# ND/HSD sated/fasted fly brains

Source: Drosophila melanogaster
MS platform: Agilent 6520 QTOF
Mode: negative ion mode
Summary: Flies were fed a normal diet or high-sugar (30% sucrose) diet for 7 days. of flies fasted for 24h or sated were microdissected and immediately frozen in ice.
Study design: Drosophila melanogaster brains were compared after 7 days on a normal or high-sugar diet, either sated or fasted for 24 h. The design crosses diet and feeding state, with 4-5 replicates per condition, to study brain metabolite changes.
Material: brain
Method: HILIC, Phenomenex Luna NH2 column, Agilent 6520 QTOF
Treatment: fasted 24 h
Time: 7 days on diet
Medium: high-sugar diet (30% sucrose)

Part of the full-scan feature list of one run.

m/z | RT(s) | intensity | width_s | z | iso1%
464.280 | 217 | 9.5e2 | 12 | - | -
534.241 | 217 | 8.5e2 | 13 | - | -
489.275 | 217 | 7.7e2 | 11 | - | -
552.228 | 217 | 6.5e2 | 21 | - | -
285.100 | 218 | 1.8e3 | 24 | - | -
392.110 | 218 | 1.2e3 | 16 | - | -
754.569 | 218 | 9.5e2 | 16 | - | -
285.046 | 218 | 9.1e2 | 35 | - | -
758.578 | 218 | 6.7e2 | 13 | - | -
336.899 | 219 | 1.6e3 | 49 | - | -
215.033 | 219 | 1.6e3 | 24 | - | -
253.217 | 220 | 1.5e3 | 18 | - | -
210.921 | 220 | 1.3e3 | 11 | - | -
277.216 | 220 | 9.8e2 | 10 | - | -
757.588 | 221 | 7.7e2 | 32 | - | -
247.042 | 222 | 1.7e3 | 13 | - | -
242.076 | 222 | 9.1e2 | 13 | - | -
1042.036 | 222 | 8.7e2 | 39 | - | -
349.238 | 222 | 8.6e2 | 10 | - | -
472.243 | 222 | 8.3e2 | 16 | - | -
176.928 | 222 | 7.0e2 | 26 | - | -
330.979 | 222 | 6.8e2 | 7 | - | -
215.036 | 223 | 1.4e3 | 18 | - | -
718.533 | 223 | 1.2e3 | 35 | - | -
1031.972 | 223 | 6.9e2 | 14 | - | -
258.920 | 224 | 1.5e3 | 54 | - | -
820.391 | 224 | 9.1e2 | 14 | 1 | 52
335.225 | 225 | 1.0e3 | 13 | - | -
686.498 | 225 | 6.5e2 | 6 | - | -
473.279 | 226 | 1.2e3 | 14 | - | -
653.300 | 227 | 2.0e3 | 16 | - | -
479.480 | 227 | 9.5e2 | 18 | - | -
818.569 | 227 | 6.8e2 | 23 | - | -
212.073 | 228 | 7.7e2 | 16 | - | -
452.448 | 229 | 9.0e2 | 4 | 1 | 27
424.243 | 231 | 1.8e3 | 15 | - | -
654.301 | 231 | 7.9e2 | 17 | - | -
439.272 | 232 | 1.3e3 | 23 | 1 | 32
842.427 | 232 | 1.3e3 | 18 | - | -
177.040 | 232 | 1.2e3 | 14 | - | -
280.264 | 232 | 9.1e2 | 15 | - | -
738.233 | 232 | 7.8e2 | 19 | - | -
186.974 | 232 | 6.9e2 | 8 | - | -
706.992 | 233 | 8.0e2 | 11 | - | -
425.256 | 234 | 1.9e3 | 22 | - | -
971.572 | 234 | 8.9e2 | 12 | 1 | 60
569.271 | 234 | 8.0e2 | 15 | - | -
969.001 | 235 | 1.3e3 | 20 | - | -
794.005 | 235 | 9.2e2 | 7 | - | -
843.428 | 235 | 8.1e2 | 16 | - | -
994.029 | 235 | 6.4e2 | 37 | - | -
737.223 | 236 | 1.6e3 | 17 | 1 | 40
469.281 | 236 | 1.3e3 | 20 | - | -
620.332 | 236 | 9.1e2 | 17 | - | -
210.917 | 237 | 1.4e3 | 24 | - | -
270.879 | 237 | 9.7e2 | 28 | - | -
452.455 | 237 | 9.5e2 | 12 | - | -
338.206 | 237 | 9.2e2 | 11 | - | -
437.433 | 239 | 9.7e2 | 14 | - | -
116.963 | 240 | 1.4e3 | 39 | - | -
421.403 | 240 | 1.4e3 | 28 | 1 | 30
513.310 | 240 | 7.8e2 | 22 | - | -
150.935 | 240 | 6.9e2 | 30 | - | -
242.078 | 241 | 1.1e3 | 30 | - | -
256.236 | 241 | 8.7e2 | 9 | - | -
613.343 | 241 | 7.7e2 | 22 | 1 | 37
411.240 | 242 | 1.4e3 | 8 | - | -
475.355 | 243 | 9.9e2 | 14 | - | -
308.197 | 243 | 9.4e2 | 17 | - | -
409.403 | 244 | 1.6e3 | 17 | 1 | 30
455.267 | 244 | 9.1e2 | 19 | - | -
411.386 | 244 | 8.5e2 | 8 | - | -
254.904 | 244 | 7.0e2 | 23 | - | -
756.585 | 244 | 6.9e2 | 42 | - | -
467.143 | 245 | 1.4e3 | 16 | - | -
253.019 | 245 | 7.4e2 | 45 | - | -
499.295 | 245 | 6.4e2 | 10 | - | -
367.217 | 246 | 1.9e3 | 14 | - | -
194.939 | 246 | 1.4e3 | 15 | - | -
465.429 | 246 | 8.3e2 | 16 | - | -
261.059 | 247 | 1.1e3 | 9 | - | -
215.035 | 248 | 1.8e3 | 11 | - | -
722.504 | 249 | 8.3e2 | 20 | - | -
499.288 | 249 | 6.9e2 | 21 | - | -
431.358 | 249 | 6.6e2 | 17 | - | -
441.252 | 251 | 1.4e3 | 13 | - | -
419.385 | 251 | 1.1e3 | 8 | - | -
235.182 | 251 | 9.0e2 | 15 | - | -
529.301 | 251 | 7.3e2 | 14 | - | -
397.386 | 252 | 8.0e2 | 11 | - | -
398.229 | 252 | 7.0e2 | 15 | - | -
98.952 | 252 | 6.4e2 | 55 | - | -
247.044 | 253 | 1.8e3 | 12 | - | -
513.163 | 253 | 1.2e3 | 17 | - | -
112.985 | 253 | 8.1e2 | 23 | - | -
341.201 | 253 | 7.5e2 | 10 | - | -
208.071 | 254 | 1.4e3 | 39 | - | -
210.921 | 254 | 1.3e3 | 11 | - | -
194.935 | 254 | 1.3e3 | 7 | - | -
731.567 | 254 | 8.8e2 | 13 | - | -
654.306 | 254 | 7.1e2 | 20 | - | -
129.092 | 254 | 6.6e2 | 31 | - | -
689.545 | 255 | 1.1e3 | 21 | 1 | 47
440.113 | 255 | 8.3e2 | 21 | - | -
437.403 | 255 | 8.0e2 | 14 | - | -
294.133 | 256 | 1.1e3 | 13 | - | -
292.890 | 256 | 1.1e3 | 97 | - | -
403.334 | 257 | 1.3e3 | 15 | 1 | 27
212.913 | 257 | 6.8e2 | 8 | - | -
794.007 | 257 | 6.4e2 | 16 | - | -
706.991 | 257 | 6.4e2 | 13 | - | -
217.028 | 258 | 7.0e2 | 25 | - | -
235.178 | 258 | 6.4e2 | 7 | - | -
383.354 | 259 | 1.1e3 | 19 | - | -
541.323 | 259 | 8.7e2 | 19 | - | -
280.263 | 260 | 1.0e3 | 14 | - | -
501.147 | 260 | 8.2e2 | 18 | - | -
517.090 | 260 | 6.5e2 | 15 | - | -
270.880 | 261 | 1.3e3 | 73 | - | -
463.345 | 262 | 1.3e3 | 16 | - | -
577.124 | 262 | 7.8e2 | 17 | - | -
194.938 | 263 | 1.8e3 | 17 | - | -
477.165 | 263 | 1.2e3 | 23 | 1 | 31
261.059 | 263 | 8.1e2 | 8 | - | -
304.200 | 264 | 1.0e3 | 23 | - | -
354.345 | 264 | 9.0e2 | 18 | - | -
305.206 | 264 | 6.7e2 | 22 | - | -
285.048 | 265 | 8.6e2 | 10 | - | -
217.031 | 265 | 8.1e2 | 20 | - | -
186.970 | 265 | 8.1e2 | 10 | - | -
409.377 | 265 | 8.1e2 | 6 | - | -
718.517 | 265 | 6.9e2 | 10 | - | -
176.980 | 266 | 8.5e2 | 13 | - | -
365.343 | 267 | 1.7e3 | 18 | - | -
366.346 | 267 | 7.0e2 | 12 | - | -
844.587 | 267 | 6.9e2 | 43 | 1 | 56
341.335 | 268 | 1.7e3 | 12 | - | -
233.044 | 268 | 8.6e2 | 39 | - | -
215.033 | 269 | 1.9e3 | 49 | - | -
285.045 | 269 | 8.8e2 | 6 | - | -
435.313 | 270 | 1.4e3 | 19 | 1 | 36
183.012 | 270 | 1.4e3 | 26 | - | -
251.132 | 270 | 1.2e3 | 15 | - | -
235.180 | 271 | 6.7e2 | 13 | - | -
233.923 | 271 | 6.5e2 | 31 | - | -
261.054 | 271 | 6.5e2 | 6 | - | -
563.111 | 272 | 6.9e2 | 18 | - | -
280.265 | 273 | 8.3e2 | 15 | - | -
816.569 | 273 | 7.5e2 | 39 | - | -
194.901 | 273 | 7.3e2 | 20 | - | -
487.131 | 274 | 8.2e2 | 14 | - | -
513.290 | 274 | 8.1e2 | 13 | - | -
745.526 | 277 | 1.6e3 | 21 | - | -
285.047 | 277 | 1.1e3 | 15 | - | -
337.310 | 277 | 9.4e2 | 21 | - | -
212.913 | 277 | 6.6e2 | 13 | - | -
249.025 | 278 | 9.0e2 | 6 | - | -
325.311 | 279 | 1.7e3 | 22 | - | -
261.057 | 279 | 1.1e3 | 29 | - | -
299.153 | 279 | 9.4e2 | 14 | - | -
381.346 | 279 | 6.8e2 | 7 | - | -
116.962 | 280 | 1.5e3 | 38 | - | -
818.573 | 280 | 1.0e3 | 46 | - | -
689.555 | 281 | 1.0e3 | 38 | - | -
718.528 | 281 | 6.5e2 | 9 | - | -
194.937 | 282 | 1.3e3 | 18 | - | -
396.867 | 282 | 7.2e2 | 16 | - | -
451.135 | 282 | 6.7e2 | 14 | - | -
471.116 | 283 | 1.7e3 | 19 | - | -
794.008 | 283 | 8.4e2 | 6 | - | -
706.990 | 283 | 7.2e2 | 11 | - | -
209.068 | 283 | 7.0e2 | 17 | - | -
210.922 | 284 | 1.5e3 | 17 | - | -
249.030 | 285 | 1.2e3 | 9 | - | -
192.901 | 285 | 7.3e2 | 11 | - | -
235.183 | 285 | 6.8e2 | 18 | - | -
176.981 | 286 | 8.5e2 | 17 | - | -
689.547 | 286 | 7.5e2 | 20 | - | -
337.900 | 286 | 6.7e2 | 15 | - | -
156.948 | 288 | 9.8e2 | 32 | - | -
247.045 | 289 | 1.7e3 | 28 | - | -
192.903 | 289 | 1.1e3 | 37 | - | -
286.911 | 290 | 1.2e3 | 38 | - | -
312.906 | 291 | 8.0e2 | 37 | - | -
702.537 | 291 | 8.0e2 | 27 | - | -
157.036 | 294 | 1.9e3 | 29 | - | -
234.921 | 294 | 7.0e2 | 32 | - | -
384.244 | 296 | 7.3e2 | 12 | - | -
605.997 | 296 | 6.7e2 | 37 | - | -
176.979 | 297 | 7.1e2 | 8 | - | -
366.268 | 298 | 9.1e2 | 20 | - | -
194.936 | 300 | 1.3e3 | 6 | - | -
383.230 | 300 | 8.8e2 | 11 | - | -
112.985 | 300 | 8.2e2 | 17 | - | -
745.539 | 300 | 7.2e2 | 22 | - | -
401.234 | 301 | 1.8e3 | 25 | - | -
323.255 | 301 | 1.5e3 | 20 | - | -
210.921 | 301 | 1.5e3 | 14 | - | -
383.224 | 301 | 1.1e3 | 21 | - | -
249.035 | 301 | 8.6e2 | 14 | - | -
